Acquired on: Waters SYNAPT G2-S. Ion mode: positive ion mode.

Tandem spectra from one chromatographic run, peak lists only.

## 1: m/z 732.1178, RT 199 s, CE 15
mass=730.0768;height=94, mass=727.6108;height=87, mass=724.3908;height=65, mass=719.1522;height=100, mass=710.3990;height=40, mass=699.5051;height=54, mass=699.3372;height=51, mass=698.6459;height=44, mass=695.3629;height=42, mass=691.0341;height=61, mass=670.6263;height=57, mass=652.2607;height=46, mass=592.5541;height=61, mass=586.3101;height=48, mass=542.4604;height=60, mass=508.1744;height=62, mass=431.2227;height=53, mass=132.0552;height=46

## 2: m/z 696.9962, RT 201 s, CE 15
mass=697.0052;height=100, mass=685.3226;height=38, mass=652.8102;height=24, mass=652.0905;height=48, mass=646.8154;height=29, mass=637.9864;height=28, mass=528.2716;height=27, mass=464.7813;height=28, mass=230.1286;height=32, mass=211.8902;height=39, mass=181.0583;height=41, mass=156.0789;height=44, mass=133.0578;height=36, mass=129.1045;height=26, mass=122.0715;height=25, mass=113.0355;height=26, mass=112.0838;height=22, mass=110.0716;height=48

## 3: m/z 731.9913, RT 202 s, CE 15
mass=701.3734;height=39, mass=681.7599;height=43, mass=677.8096;height=49, mass=676.3549;height=100, mass=637.2534;height=71, mass=632.8351;height=40, mass=618.8769;height=41, mass=599.1621;height=45, mass=592.1472;height=45, mass=566.2700;height=44, mass=555.3005;height=45, mass=548.5953;height=48, mass=504.7328;height=57, mass=494.3292;height=44, mass=344.1643;height=74, mass=235.1184;height=47, mass=216.0996;height=44, mass=193.0149;height=66

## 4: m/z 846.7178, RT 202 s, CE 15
mass=844.4257;height=96, mass=844.0598;height=52, mass=842.3279;height=39, mass=840.7010;height=100, mass=832.2411;height=68, mass=809.8481;height=61, mass=800.4026;height=66, mass=799.2872;height=55, mass=771.8195;height=58, mass=674.2140;height=48, mass=647.3173;height=40, mass=622.2903;height=61, mass=619.7722;height=46, mass=618.7568;height=40, mass=601.4887;height=40, mass=556.6674;height=39, mass=353.1492;height=49, mass=320.0254;height=62

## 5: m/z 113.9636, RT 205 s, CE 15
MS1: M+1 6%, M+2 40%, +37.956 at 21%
mass=59.3551;height=100

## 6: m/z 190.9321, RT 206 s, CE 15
mass=175.9185;height=100, mass=173.9269;height=77, mass=168.9246;height=57, mass=152.9840;height=73, mass=150.9150;height=80, mass=135.0424;height=63, mass=121.0781;height=57, mass=92.9318;height=73, mass=89.0390;height=70, mass=80.9636;height=53, mass=77.0390;height=100

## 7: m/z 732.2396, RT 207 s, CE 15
mass=729.6053;height=46, mass=724.0328;height=42, mass=714.3470;height=100, mass=712.3384;height=39, mass=709.1854;height=28, mass=599.8805;height=30, mass=576.2970;height=30, mass=575.5207;height=29, mass=561.6992;height=30, mass=503.5699;height=29, mass=453.4959;height=25, mass=357.2278;height=29, mass=319.0997;height=35, mass=314.1750;height=32, mass=271.1185;height=26, mass=189.0822;height=25, mass=164.9214;height=27, mass=110.0713;height=40

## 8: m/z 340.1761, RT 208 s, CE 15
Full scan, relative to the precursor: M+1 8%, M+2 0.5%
mass=340.1733;height=100, mass=334.7522;height=12, mass=326.2516;height=15, mass=305.8737;height=14, mass=302.8775;height=27, mass=290.2249;height=16, mass=279.9622;height=15, mass=253.1770;height=14, mass=245.3103;height=15, mass=221.8953;height=12, mass=207.8815;height=12, mass=204.2002;height=12, mass=167.9159;height=30, mass=159.9907;height=14, mass=137.0896;height=17, mass=137.0510;height=13, mass=93.0101;height=12, mass=67.8880;height=15

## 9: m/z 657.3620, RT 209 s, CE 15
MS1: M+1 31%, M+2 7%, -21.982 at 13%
mass=657.3621;height=100, mass=652.2853;height=1

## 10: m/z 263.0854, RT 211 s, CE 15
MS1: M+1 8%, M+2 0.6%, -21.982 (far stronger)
mass=209.8761;height=31, mass=204.8629;height=29, mass=202.8624;height=28, mass=202.8432;height=29, mass=184.9852;height=37, mass=182.8909;height=39, mass=182.8857;height=53, mass=171.9198;height=27, mass=167.9385;height=30, mass=163.0542;height=35, mass=156.8870;height=31, mass=152.0813;height=30, mass=151.9218;height=100, mass=149.9076;height=30, mass=133.9107;height=61, mass=132.9075;height=75, mass=121.0665;height=34, mass=118.8675;height=31

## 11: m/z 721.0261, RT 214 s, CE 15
mass=721.0167;height=100, mass=698.3088;height=49, mass=675.0713;height=52, mass=666.3644;height=60, mass=661.5939;height=67, mass=659.2918;height=56, mass=658.8140;height=57, mass=653.6488;height=73, mass=601.6542;height=52, mass=579.5733;height=55, mass=480.2906;height=49, mass=449.2531;height=48, mass=344.1423;height=76, mass=279.9887;height=53, mass=215.1367;height=55, mass=141.1027;height=53, mass=112.0848;height=74, mass=84.0815;height=53

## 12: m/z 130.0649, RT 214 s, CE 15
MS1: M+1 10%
mass=97.9555;height=100

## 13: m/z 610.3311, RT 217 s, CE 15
mass=596.7383;height=42, mass=529.3057;height=46, mass=504.2844;height=55, mass=452.2139;height=46, mass=405.7091;height=52, mass=402.1435;height=43, mass=373.0932;height=50, mass=299.1279;height=39, mass=256.1616;height=42, mass=249.0593;height=40, mass=230.1636;height=49, mass=215.1382;height=100, mass=203.8188;height=40, mass=203.0863;height=39, mass=190.8731;height=66, mass=101.0711;height=60, mass=84.0828;height=45, mass=84.0454;height=74

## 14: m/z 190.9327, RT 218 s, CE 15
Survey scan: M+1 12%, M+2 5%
mass=136.9335;height=30, mass=135.0445;height=100, mass=134.8924;height=29, mass=123.9551;height=59, mass=119.0455;height=33, mass=116.9315;height=21

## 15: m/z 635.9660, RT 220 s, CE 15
mass=611.7518;height=51, mass=577.6937;height=100, mass=561.6033;height=99, mass=554.6079;height=52, mass=542.9202;height=55, mass=534.6039;height=62, mass=524.1052;height=78, mass=516.2452;height=51, mass=489.0230;height=74, mass=448.0320;height=59, mass=430.0021;height=57, mass=412.0709;height=55, mass=409.2693;height=70, mass=367.7761;height=68, mass=355.7041;height=88, mass=217.0791;height=50, mass=198.0912;height=50, mass=102.0567;height=64

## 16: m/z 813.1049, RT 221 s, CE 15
mass=813.1079;height=98, mass=806.0825;height=42, mass=791.3267;height=54, mass=771.0834;height=37, mass=746.4373;height=36, mass=726.4090;height=100, mass=722.9543;height=38, mass=720.8898;height=37, mass=691.8807;height=37, mass=680.5655;height=39, mass=664.9461;height=42, mass=656.8558;height=59, mass=526.2859;height=43, mass=451.2010;height=36, mass=441.9274;height=34, mass=422.1915;height=72, mass=340.1870;height=46, mass=215.1382;height=59

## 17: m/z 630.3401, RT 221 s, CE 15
mass=625.6670;height=54, mass=624.9990;height=100, mass=606.3187;height=34, mass=596.2897;height=43, mass=564.6980;height=61, mass=554.5567;height=51, mass=547.0762;height=39, mass=491.8636;height=34, mass=489.1670;height=44, mass=404.2148;height=33, mass=387.9838;height=49, mass=379.1638;height=53, mass=360.2621;height=39, mass=328.1157;height=36, mass=156.0376;height=44, mass=96.0806;height=34, mass=87.0977;height=41, mass=84.0791;height=75

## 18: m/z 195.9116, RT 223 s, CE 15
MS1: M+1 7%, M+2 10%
mass=161.0147;height=29, mass=154.9787;height=25, mass=153.1138;height=46, mass=140.8991;height=48, mass=137.0609;height=36, mass=136.9437;height=66, mass=136.9199;height=38, mass=135.0434;height=27, mass=120.9561;height=100, mass=118.9201;height=27, mass=117.9369;height=84, mass=115.9657;height=50, mass=114.9465;height=39, mass=108.9622;height=57, mass=79.0507;height=34

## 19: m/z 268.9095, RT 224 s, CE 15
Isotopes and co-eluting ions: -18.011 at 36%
mass=260.8767;height=74, mass=211.8664;height=54, mass=210.1078;height=84, mass=192.8946;height=62, mass=189.8700;height=58, mass=188.0344;height=68, mass=172.8594;height=66, mass=167.9162;height=83, mass=155.8633;height=54, mass=150.9176;height=56, mass=148.9240;height=37, mass=139.8618;height=70, mass=137.8686;height=38, mass=136.8712;height=50, mass=136.0761;height=100, mass=132.9049;height=64, mass=119.0217;height=56, mass=97.9686;height=48

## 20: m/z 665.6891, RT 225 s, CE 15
mass=665.6990;height=100, mass=634.7934;height=36, mass=612.6777;height=31, mass=592.3258;height=34, mass=513.2933;height=42, mass=459.1758;height=30, mass=355.9236;height=33, mass=350.2191;height=34, mass=329.0797;height=28, mass=237.1318;height=59, mass=220.1107;height=30, mass=217.0839;height=28, mass=186.1223;height=29, mass=130.1078;height=38, mass=129.1021;height=77, mass=119.8704;height=52, mass=86.0587;height=30, mass=84.0831;height=41

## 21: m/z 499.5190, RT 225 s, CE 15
mass=482.7548;height=43, mass=467.2272;height=50, mass=421.7278;height=37, mass=419.1059;height=49, mass=415.0222;height=49, mass=397.8419;height=51, mass=372.9787;height=34, mass=351.6618;height=33, mass=319.1203;height=43, mass=286.1971;height=61, mass=285.1910;height=39, mass=189.2290;height=37, mass=186.1233;height=56, mass=170.0595;height=47, mass=164.9185;height=47, mass=129.1014;height=83, mass=87.0530;height=48, mass=84.0801;height=100

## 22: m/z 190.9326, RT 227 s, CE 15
mass=135.2685;height=76, mass=111.7010;height=100, mass=110.0593;height=72, mass=107.0516;height=76, mass=96.9605;height=95

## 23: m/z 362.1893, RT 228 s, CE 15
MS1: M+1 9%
mass=362.1866;height=100, mass=356.1917;height=10, mass=343.9696;height=10, mass=325.7187;height=17, mass=318.1313;height=9, mass=310.8525;height=10, mass=297.8129;height=11, mass=198.1711;height=16, mass=196.9731;height=9, mass=155.1542;height=8, mass=149.9056;height=10, mass=140.8466;height=11, mass=110.8424;height=9, mass=81.9263;height=8, mass=70.9892;height=9, mass=69.9566;height=12, mass=58.9424;height=10, mass=50.9982;height=10

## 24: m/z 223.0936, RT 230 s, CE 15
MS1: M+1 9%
mass=207.0319;height=17, mass=192.9754;height=23, mass=190.9285;height=15, mass=184.9186;height=13, mass=184.8882;height=19, mass=182.9711;height=30, mass=176.8943;height=24, mass=166.9545;height=14, mass=162.1195;height=30, mass=151.9191;height=13, mass=149.9063;height=100, mass=135.1805;height=15, mass=133.9105;height=31, mass=132.9534;height=44, mass=132.9078;height=18, mass=132.9001;height=71, mass=109.0514;height=16, mass=101.9519;height=29

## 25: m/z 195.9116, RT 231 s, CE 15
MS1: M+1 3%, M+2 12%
mass=193.0282;height=69, mass=156.9590;height=50, mass=153.9188;height=100, mass=131.9516;height=60, mass=120.9540;height=85, mass=120.9491;height=25, mass=114.9620;height=40, mass=114.9491;height=65, mass=74.0958;height=37

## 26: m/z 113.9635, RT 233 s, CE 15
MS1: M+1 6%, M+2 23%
mass=109.9973;height=42, mass=103.9789;height=73, mass=103.9000;height=63, mass=93.8678;height=44, mass=85.0944;height=30, mass=72.0966;height=65, mass=66.0282;height=100

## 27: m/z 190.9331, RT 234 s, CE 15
mass=147.0789;height=46, mass=134.8928;height=85, mass=133.9034;height=67, mass=132.9589;height=44, mass=132.9031;height=41, mass=127.0377;height=77, mass=110.9761;height=44, mass=109.9678;height=39, mass=107.0518;height=39, mass=107.0457;height=100, mass=80.0490;height=62

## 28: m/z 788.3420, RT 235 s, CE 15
mass=780.8262;height=51, mass=776.0272;height=45, mass=745.3276;height=51, mass=721.2292;height=47, mass=708.5848;height=86, mass=702.7191;height=41, mass=698.5895;height=61, mass=663.6879;height=57, mass=599.5611;height=54, mass=574.1917;height=66, mass=538.6196;height=100, mass=518.5701;height=42, mass=515.6697;height=91, mass=499.7476;height=58, mass=481.7188;height=62, mass=356.1261;height=38, mass=269.2980;height=42, mass=96.0449;height=66

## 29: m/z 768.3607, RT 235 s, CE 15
mass=768.3708;height=100, mass=759.8635;height=27, mass=748.6787;height=53, mass=696.3262;height=34, mass=691.8354;height=31, mass=656.6813;height=47, mass=628.4491;height=26, mass=614.0885;height=40, mass=605.2456;height=25, mass=552.9091;height=23, mass=476.6875;height=25, mass=413.1259;height=29, mass=356.2320;height=29, mass=352.0590;height=23, mass=303.1406;height=27, mass=300.1802;height=27, mass=226.1478;height=47, mass=110.0704;height=53

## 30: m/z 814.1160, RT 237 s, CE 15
mass=814.1100;height=86, mass=812.5563;height=46, mass=812.3381;height=46, mass=811.7906;height=34, mass=811.6848;height=100, mass=810.5870;height=45, mass=809.1086;height=49, mass=806.6818;height=34, mass=798.2197;height=34, mass=794.0066;height=31, mass=792.1024;height=36, mass=779.8793;height=57, mass=696.1974;height=50, mass=654.1198;height=30, mass=636.9460;height=32, mass=613.2956;height=45, mass=548.9275;height=57, mass=417.3303;height=29

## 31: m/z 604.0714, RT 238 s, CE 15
mass=541.4821;height=60, mass=541.3470;height=58, mass=498.0670;height=77, mass=456.7893;height=82, mass=452.7401;height=66, mass=449.7509;height=57, mass=440.7389;height=63, mass=437.0620;height=49, mass=433.6789;height=48, mass=411.7886;height=49, mass=381.0933;height=52, mass=359.1633;height=60, mass=347.1551;height=78, mass=343.1558;height=100, mass=260.0214;height=71, mass=228.1340;height=69, mass=165.0816;height=49, mass=113.0729;height=62

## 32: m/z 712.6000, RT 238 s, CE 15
mass=711.0142;height=39, mass=680.1830;height=100, mass=679.0185;height=30, mass=669.8605;height=25, mass=662.8034;height=29, mass=656.2982;height=41, mass=655.9867;height=42, mass=563.7540;height=28, mass=534.5255;height=44, mass=486.1416;height=19, mass=425.7228;height=18, mass=418.2948;height=18, mass=409.9801;height=21, mass=407.1616;height=20, mass=289.0958;height=18, mass=167.0841;height=18, mass=164.9212;height=20, mass=93.0459;height=20

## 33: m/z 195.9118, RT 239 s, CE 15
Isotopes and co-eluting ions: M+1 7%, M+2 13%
mass=167.0835;height=54, mass=136.0442;height=84, mass=117.9334;height=62, mass=116.9290;height=89, mass=111.9609;height=46, mass=108.0791;height=43, mass=108.0530;height=65, mass=99.9492;height=42, mass=83.9309;height=100, mass=74.9983;height=59, mass=74.9373;height=46, mass=74.0413;height=43, mass=73.9380;height=53, mass=72.9341;height=64

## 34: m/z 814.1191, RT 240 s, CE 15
mass=812.3990;height=31, mass=812.2632;height=100, mass=812.1468;height=32, mass=812.0012;height=30, mass=811.6771;height=45, mass=808.9690;height=35, mass=804.8367;height=39, mass=804.1878;height=32, mass=794.6755;height=30, mass=786.8532;height=37, mass=781.5499;height=53, mass=765.0513;height=46, mass=762.3891;height=57, mass=759.3672;height=54, mass=721.5446;height=34, mass=714.0280;height=34, mass=713.9403;height=35, mass=104.1056;height=36

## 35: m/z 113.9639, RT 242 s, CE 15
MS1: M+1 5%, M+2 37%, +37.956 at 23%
mass=96.5355;height=100, mass=93.9588;height=92

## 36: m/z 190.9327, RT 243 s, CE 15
mass=175.9214;height=61, mass=167.9150;height=84, mass=148.9001;height=100, mass=134.8902;height=54, mass=133.9021;height=45, mass=121.0784;height=94, mass=116.0576;height=48, mass=107.0482;height=65

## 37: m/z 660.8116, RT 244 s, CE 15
mass=643.0630;height=100, mass=614.2482;height=79, mass=598.8080;height=44, mass=596.7860;height=40, mass=560.6213;height=44, mass=559.6462;height=42, mass=514.3251;height=60, mass=505.1577;height=42, mass=368.8164;height=39, mass=328.1454;height=67, mass=312.7932;height=54, mass=275.1392;height=46, mass=240.1337;height=49, mass=188.1065;height=44, mass=184.8944;height=50, mass=183.1513;height=39, mass=170.1376;height=39, mass=120.0829;height=79

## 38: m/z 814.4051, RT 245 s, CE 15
mass=814.4039;height=100, mass=812.4213;height=13, mass=812.3920;height=33, mass=811.9734;height=15, mass=811.6900;height=22, mass=811.3973;height=24, mass=809.1097;height=36, mass=803.8880;height=14, mass=786.5269;height=23, mass=786.1222;height=13, mass=783.6031;height=13, mass=779.2303;height=17, mass=761.0606;height=13, mass=719.1152;height=14, mass=674.8284;height=13, mass=663.5767;height=13, mass=653.5206;height=13, mass=110.0695;height=13

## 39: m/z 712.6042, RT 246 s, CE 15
mass=712.5997;height=100, mass=710.3444;height=50, mass=692.3271;height=40, mass=673.6777;height=30, mass=672.4421;height=31, mass=630.8085;height=32, mass=621.9856;height=29, mass=602.5502;height=33, mass=599.7653;height=40, mass=595.2477;height=40, mass=579.7979;height=89, mass=576.3078;height=29, mass=532.6216;height=44, mass=518.3054;height=84, mass=506.2454;height=47, mass=457.2099;height=26, mass=404.1886;height=66, mass=181.1003;height=31

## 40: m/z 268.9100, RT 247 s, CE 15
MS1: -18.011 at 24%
mass=248.9698;height=67, mass=243.0737;height=58, mass=214.8994;height=63, mass=212.8732;height=44, mass=197.0906;height=100, mass=192.9122;height=95, mass=185.8869;height=49, mass=169.1357;height=72, mass=167.8782;height=86, mass=167.0874;height=95, mass=151.9184;height=47, mass=151.8610;height=44, mass=136.0594;height=47, mass=133.1424;height=47, mass=132.9051;height=37, mass=130.9110;height=47, mass=98.0069;height=49, mass=85.1064;height=51

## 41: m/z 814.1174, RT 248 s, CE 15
mass=814.1114;height=75, mass=812.2732;height=47, mass=812.1086;height=53, mass=811.8273;height=90, mass=811.5588;height=56, mass=811.5441;height=72, mass=806.4741;height=69, mass=802.8353;height=51, mass=802.8104;height=49, mass=800.5486;height=79, mass=799.6575;height=47, mass=799.5315;height=49, mass=794.7593;height=100, mass=790.5405;height=60, mass=735.0227;height=60, mass=701.8163;height=50, mass=651.0763;height=61, mass=100.8687;height=47

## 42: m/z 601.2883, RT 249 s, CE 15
mass=601.2870;height=70, mass=592.6449;height=82, mass=580.4496;height=100, mass=568.1783;height=39, mass=559.9407;height=36, mass=548.9792;height=66, mass=534.5933;height=63, mass=410.6854;height=37, mass=396.9074;height=40, mass=396.6953;height=41, mass=372.6889;height=99, mass=267.1195;height=57, mass=237.1187;height=36, mass=219.1445;height=38, mass=217.1269;height=39, mass=165.0634;height=50, mass=129.0995;height=38, mass=120.0837;height=40

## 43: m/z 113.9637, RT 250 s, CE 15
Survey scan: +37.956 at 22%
mass=95.5811;height=39, mass=75.9948;height=47, mass=62.8311;height=100

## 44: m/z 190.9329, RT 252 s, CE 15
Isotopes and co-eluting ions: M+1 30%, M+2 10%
mass=172.8824;height=29, mass=152.9080;height=30, mass=150.9126;height=100, mass=149.0231;height=34, mass=145.1030;height=19, mass=134.9146;height=30, mass=107.0524;height=33, mass=107.0477;height=18, mass=96.9610;height=27, mass=96.0807;height=33

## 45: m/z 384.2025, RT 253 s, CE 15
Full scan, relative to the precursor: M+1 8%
mass=384.2036;height=100, mass=360.9429;height=6, mass=342.3098;height=5, mass=337.1507;height=5, mass=299.6832;height=7, mass=299.0667;height=6, mass=289.8391;height=6, mass=281.1258;height=9, mass=273.1523;height=13, mass=272.0893;height=6, mass=267.3121;height=5, mass=255.1442;height=6, mass=234.2917;height=5, mass=234.2350;height=8, mass=229.8769;height=13, mass=205.8654;height=7, mass=155.9421;height=5, mass=83.0122;height=6

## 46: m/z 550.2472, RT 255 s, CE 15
mass=529.7181;height=64, mass=517.2396;height=47, mass=448.7009;height=60, mass=421.7061;height=39, mass=416.1974;height=51, mass=329.1613;height=45, mass=307.1501;height=61, mass=266.1202;height=44, mass=241.0374;height=39, mass=197.1041;height=53, mass=121.0740;height=81, mass=120.0825;height=100, mass=120.0772;height=52, mass=115.0849;height=44, mass=115.0507;height=61, mass=110.0696;height=81, mass=87.0554;height=41, mass=70.0655;height=46

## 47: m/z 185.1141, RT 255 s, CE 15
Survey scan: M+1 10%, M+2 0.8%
mass=157.0645;height=35, mass=150.9174;height=60, mass=146.8951;height=29, mass=142.0508;height=31, mass=128.1256;height=100, mass=126.8947;height=61, mass=115.0533;height=42, mass=108.9962;height=40, mass=86.9396;height=37

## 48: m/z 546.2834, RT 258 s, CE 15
mass=538.1263;height=69, mass=536.7531;height=52, mass=527.9371;height=51, mass=510.7480;height=76, mass=492.2831;height=100, mass=434.7238;height=52, mass=431.2195;height=48, mass=375.1760;height=52, mass=368.2644;height=53, mass=365.7506;height=50, mass=332.2039;height=65, mass=285.0837;height=58, mass=250.1490;height=49, mass=237.1314;height=85, mass=159.0884;height=83, mass=155.1171;height=60, mass=153.1031;height=81, mass=130.0653;height=72

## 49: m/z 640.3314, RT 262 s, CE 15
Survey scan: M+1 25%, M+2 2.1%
mass=640.3394;height=38, mass=631.8368;height=19, mass=631.8195;height=35, mass=604.8268;height=24, mass=604.8159;height=32, mass=591.8052;height=23, mass=581.7996;height=21, mass=524.2798;height=25, mass=497.2542;height=26, mass=488.2318;height=31, mass=350.2129;height=24, mass=237.1332;height=100, mass=220.1133;height=23, mass=220.0941;height=21, mass=219.1209;height=29, mass=144.8693;height=27, mass=110.0718;height=41, mass=84.0824;height=32

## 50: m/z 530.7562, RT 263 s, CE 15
mass=519.2357;height=60, mass=480.8833;height=63, mass=478.6990;height=65, mass=477.8017;height=65, mass=400.0847;height=59, mass=399.1438;height=70, mass=344.0964;height=77, mass=344.0849;height=62, mass=294.1542;height=59, mass=285.1862;height=58, mass=258.0184;height=83, mass=244.0386;height=70, mass=237.1336;height=100, mass=222.1285;height=70, mass=220.1102;height=83, mass=183.0217;height=58, mass=166.0573;height=54, mass=138.0664;height=80

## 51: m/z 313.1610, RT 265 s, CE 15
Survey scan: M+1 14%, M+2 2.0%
mass=313.1614;height=100, mass=307.9005;height=1, mass=295.1494;height=2, mass=295.1435;height=1, mass=251.7816;height=1, mass=232.9554;height=2, mass=227.0883;height=1, mass=222.2405;height=1, mass=209.0678;height=1, mass=209.0481;height=2, mass=204.2616;height=1, mass=150.9725;height=1, mass=114.1204;height=1, mass=100.1256;height=1, mass=96.0138;height=1, mass=95.0818;height=1, mass=88.0670;height=2, mass=69.9696;height=1

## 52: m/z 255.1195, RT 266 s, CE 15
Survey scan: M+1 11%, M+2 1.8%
mass=227.1163;height=47, mass=218.0143;height=45, mass=215.0663;height=62, mass=213.0725;height=100, mass=213.0646;height=58, mass=209.0473;height=76, mass=178.0308;height=72, mass=171.8532;height=47, mass=167.9808;height=63, mass=141.0589;height=70, mass=141.0486;height=47, mass=137.9721;height=55, mass=128.8947;height=40, mass=125.0601;height=40, mass=119.9865;height=47, mass=116.0559;height=89, mass=104.9783;height=59, mass=79.0515;height=68

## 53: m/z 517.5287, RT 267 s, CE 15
mass=508.2853;height=43, mass=488.2785;height=51, mass=420.1667;height=55, mass=351.8169;height=65, mass=309.9783;height=38, mass=309.9689;height=48, mass=265.2360;height=46, mass=237.1308;height=100, mass=225.0454;height=47, mass=220.1115;height=53, mass=159.0959;height=56, mass=150.1253;height=39, mass=130.0657;height=52, mass=129.1025;height=57, mass=95.0591;height=52, mass=86.0972;height=61, mass=84.0805;height=55, mass=72.0804;height=51

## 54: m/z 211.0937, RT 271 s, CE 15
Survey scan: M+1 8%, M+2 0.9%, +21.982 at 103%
mass=195.0764;height=43, mass=184.0011;height=73, mass=176.9058;height=100, mass=155.8630;height=70, mass=153.8640;height=51, mass=152.9133;height=51, mass=151.8981;height=38, mass=142.9079;height=45, mass=123.9786;height=46, mass=105.0335;height=78, mass=101.9409;height=69, mass=83.0483;height=70

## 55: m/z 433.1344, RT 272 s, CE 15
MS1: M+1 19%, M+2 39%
mass=393.0118;height=25, mass=330.2591;height=23, mass=312.9606;height=20, mass=312.8563;height=28, mass=303.0483;height=31, mass=283.1308;height=20, mass=272.7908;height=27, mass=246.7912;height=23, mass=245.1448;height=22, mass=244.0358;height=22, mass=227.0229;height=20, mass=212.0421;height=37, mass=206.8986;height=100, mass=198.8326;height=20, mass=185.0406;height=51, mass=168.0999;height=21, mass=127.9894;height=25, mass=80.9634;height=29

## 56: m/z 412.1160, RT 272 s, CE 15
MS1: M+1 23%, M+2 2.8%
mass=351.8213;height=47, mass=311.8456;height=100, mass=262.8558;height=37, mass=249.9351;height=39, mass=239.9356;height=34, mass=231.0948;height=66, mass=227.9095;height=43, mass=227.0600;height=46, mass=226.9267;height=35, mass=221.0400;height=47, mass=213.9191;height=62, mass=210.1191;height=33, mass=205.8596;height=37, mass=194.9939;height=48, mass=176.0405;height=33, mass=153.0169;height=46, mass=140.8928;height=35, mass=133.8819;height=34

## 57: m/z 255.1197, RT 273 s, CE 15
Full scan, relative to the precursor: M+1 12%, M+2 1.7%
mass=255.1207;height=100, mass=220.8614;height=6, mass=218.8068;height=8, mass=198.7966;height=6, mass=195.9075;height=6, mass=186.2177;height=9, mass=168.8453;height=6, mass=162.0507;height=19, mass=156.1552;height=8, mass=149.9040;height=9, mass=133.9114;height=9, mass=113.0566;height=7, mass=101.0290;height=14, mass=96.9267;height=6, mass=89.9809;height=6, mass=79.0563;height=9, mass=62.9077;height=6, mass=61.9688;height=13

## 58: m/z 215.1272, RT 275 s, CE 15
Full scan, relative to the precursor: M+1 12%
mass=215.1273;height=22, mass=156.8939;height=20, mass=155.0265;height=24, mass=136.9628;height=41, mass=136.9299;height=57, mass=136.9171;height=67, mass=133.9056;height=20, mass=131.9744;height=24, mass=131.0846;height=32, mass=122.9789;height=32, mass=111.8675;height=30, mass=105.9299;height=24, mass=101.0595;height=100, mass=83.0490;height=61, mass=55.9349;height=18

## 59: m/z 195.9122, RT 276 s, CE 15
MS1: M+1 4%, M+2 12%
mass=179.1056;height=37, mass=156.9783;height=35, mass=156.8910;height=47, mass=154.9984;height=67, mass=141.0784;height=40, mass=140.9655;height=55, mass=138.9638;height=100, mass=138.9593;height=80, mass=133.1041;height=70, mass=130.8995;height=90, mass=114.9678;height=75, mass=113.9666;height=75, mass=113.9623;height=73, mass=108.0547;height=92, mass=100.9702;height=42, mass=94.9646;height=35, mass=72.9369;height=60

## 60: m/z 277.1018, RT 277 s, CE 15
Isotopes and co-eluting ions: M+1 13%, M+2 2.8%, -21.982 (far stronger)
mass=250.0987;height=35, mass=195.9122;height=37, mass=190.8744;height=19, mass=183.0320;height=24, mass=170.0962;height=24, mass=167.9156;height=37, mass=163.8814;height=40, mass=156.8915;height=100, mass=153.9884;height=30, mass=151.8983;height=23, mass=150.9131;height=27, mass=149.9077;height=71, mass=144.8688;height=34, mass=136.8932;height=42, mass=133.9130;height=76, mass=132.9080;height=21, mass=128.8700;height=26, mass=115.9629;height=39

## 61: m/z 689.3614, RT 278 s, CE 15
mass=656.3434;height=46, mass=650.3224;height=50, mass=638.1964;height=39, mass=576.2557;height=100, mass=532.2706;height=41, mass=463.2253;height=51, mass=413.8729;height=73, mass=410.1972;height=44, mass=388.9331;height=45, mass=344.1688;height=50, mass=344.0937;height=58, mass=278.1563;height=54, mass=214.1185;height=43, mass=183.1258;height=50, mass=166.0617;height=41, mass=129.1021;height=77, mass=119.0887;height=41, mass=70.0358;height=43

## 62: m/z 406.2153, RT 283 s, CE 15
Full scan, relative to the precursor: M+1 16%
mass=406.2187;height=100, mass=406.2103;height=97, mass=350.8235;height=12, mass=331.9884;height=18, mass=317.2161;height=14, mass=311.8375;height=10, mass=293.8147;height=12, mass=287.0398;height=9, mass=237.9922;height=19, mass=237.0098;height=11, mass=233.8905;height=12, mass=227.0585;height=9, mass=206.8602;height=9, mass=204.8305;height=12, mass=188.8566;height=10, mass=153.1962;height=12, mass=147.9238;height=10, mass=141.0667;height=19

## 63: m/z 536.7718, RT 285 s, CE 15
mass=532.7607;height=100, mass=522.7632;height=79, mass=462.1914;height=64, mass=432.1105;height=58, mass=425.2217;height=60, mass=423.4141;height=94, mass=354.2236;height=69, mass=331.8878;height=95, mass=300.8350;height=77, mass=285.1288;height=59, mass=283.8398;height=85, mass=250.7761;height=94, mass=248.1141;height=94, mass=209.0924;height=85, mass=205.1075;height=64, mass=175.1925;height=63, mass=110.0700;height=100, mass=83.0601;height=65

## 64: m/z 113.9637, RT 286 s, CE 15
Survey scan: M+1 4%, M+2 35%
mass=110.6622;height=45, mass=77.3864;height=61, mass=69.7347;height=45, mass=56.4011;height=100

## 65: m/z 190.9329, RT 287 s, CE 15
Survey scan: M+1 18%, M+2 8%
mass=169.9332;height=30, mass=166.9317;height=33, mass=157.8978;height=63, mass=155.1948;height=24, mass=150.0546;height=36, mass=135.0435;height=87, mass=132.9055;height=100, mass=107.0477;height=35

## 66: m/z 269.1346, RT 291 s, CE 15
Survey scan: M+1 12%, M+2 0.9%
mass=242.9031;height=81, mass=212.8692;height=60, mass=210.8782;height=90, mass=198.9288;height=67, mass=188.8713;height=42, mass=172.8585;height=60, mass=168.8824;height=42, mass=155.8590;height=71, mass=155.0886;height=38, mass=143.1702;height=44, mass=140.9625;height=50, mass=139.8654;height=83, mass=125.0588;height=85, mass=122.9858;height=42, mass=121.9515;height=54, mass=96.9584;height=44, mass=95.0836;height=100, mass=69.9946;height=58

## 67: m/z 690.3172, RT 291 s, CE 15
mass=684.8123;height=93, mass=674.3552;height=56, mass=668.8407;height=82, mass=635.8181;height=51, mass=552.1713;height=96, mass=549.5198;height=64, mass=501.2361;height=47, mass=413.8011;height=53, mass=393.7825;height=51, mass=353.8774;height=67, mass=228.9065;height=56, mass=223.0782;height=64, mass=222.0291;height=69, mass=216.0959;height=51, mass=191.1186;height=55, mass=177.1139;height=100, mass=136.0731;height=91, mass=115.0824;height=51

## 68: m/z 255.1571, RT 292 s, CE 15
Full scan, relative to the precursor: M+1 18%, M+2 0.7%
mass=215.8872;height=35, mass=198.9271;height=38, mass=193.9146;height=28, mass=182.8764;height=60, mass=174.9719;height=38, mass=171.8520;height=66, mass=156.8894;height=33, mass=152.0769;height=32, mass=149.9086;height=100, mass=139.8644;height=36, mass=134.9001;height=43, mass=132.9059;height=36, mass=128.8900;height=40, mass=126.0250;height=27, mass=124.8984;height=29, mass=112.9002;height=28, mass=102.0437;height=40, mass=81.0683;height=46

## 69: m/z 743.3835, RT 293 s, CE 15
mass=732.0472;height=34, mass=731.9894;height=37, mass=726.3949;height=31, mass=726.3748;height=100, mass=726.0385;height=62, mass=725.7072;height=41, mass=725.3840;height=36, mass=715.3698;height=44, mass=709.7050;height=31, mass=689.3701;height=40, mass=528.2531;height=47, mass=465.3392;height=35, mass=448.3220;height=32, mass=408.2057;height=30, mass=381.8820;height=40, mass=327.1448;height=30, mass=172.1573;height=30, mass=83.0608;height=29

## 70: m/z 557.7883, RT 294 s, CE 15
mass=541.0427;height=31, mass=537.2688;height=51, mass=514.3022;height=30, mass=488.2818;height=63, mass=479.7414;height=49, mass=299.1479;height=34, mass=287.1497;height=31, mass=285.1894;height=33, mass=240.1719;height=38, mass=220.1042;height=46, mass=187.0870;height=28, mass=186.1234;height=46, mass=159.0896;height=100, mass=132.0845;height=51, mass=132.0793;height=41, mass=129.1026;height=66, mass=110.0718;height=30, mass=84.0824;height=32

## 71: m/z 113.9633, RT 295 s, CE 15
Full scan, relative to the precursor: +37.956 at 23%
mass=59.5970;height=100

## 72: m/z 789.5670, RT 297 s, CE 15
mass=774.0714;height=41, mass=763.1431;height=60, mass=723.1912;height=100, mass=702.3498;height=41, mass=679.0093;height=73, mass=666.7405;height=52, mass=665.2995;height=46, mass=615.4775;height=56, mass=587.7484;height=59, mass=580.5690;height=57, mass=509.1861;height=64, mass=384.6956;height=44, mass=336.1506;height=41, mass=334.1952;height=53, mass=297.9947;height=64, mass=148.1222;height=48, mass=147.0754;height=43, mass=84.0441;height=43

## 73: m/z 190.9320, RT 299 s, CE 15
mass=178.0776;height=70, mass=150.9119;height=83, mass=112.9566;height=91, mass=72.9374;height=100

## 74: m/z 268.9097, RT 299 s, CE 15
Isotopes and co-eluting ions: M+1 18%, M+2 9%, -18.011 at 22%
mass=246.0299;height=45, mass=210.8757;height=100, mass=201.0956;height=57, mass=193.9117;height=38, mass=191.0433;height=41, mass=188.9857;height=38, mass=187.8746;height=47, mass=184.9395;height=53, mass=180.9220;height=74, mass=180.9167;height=45, mass=174.8998;height=40, mass=173.0231;height=36, mass=171.9341;height=57, mass=166.9313;height=36, mass=155.8598;height=67, mass=149.9066;height=78, mass=117.0557;height=48, mass=85.9431;height=38
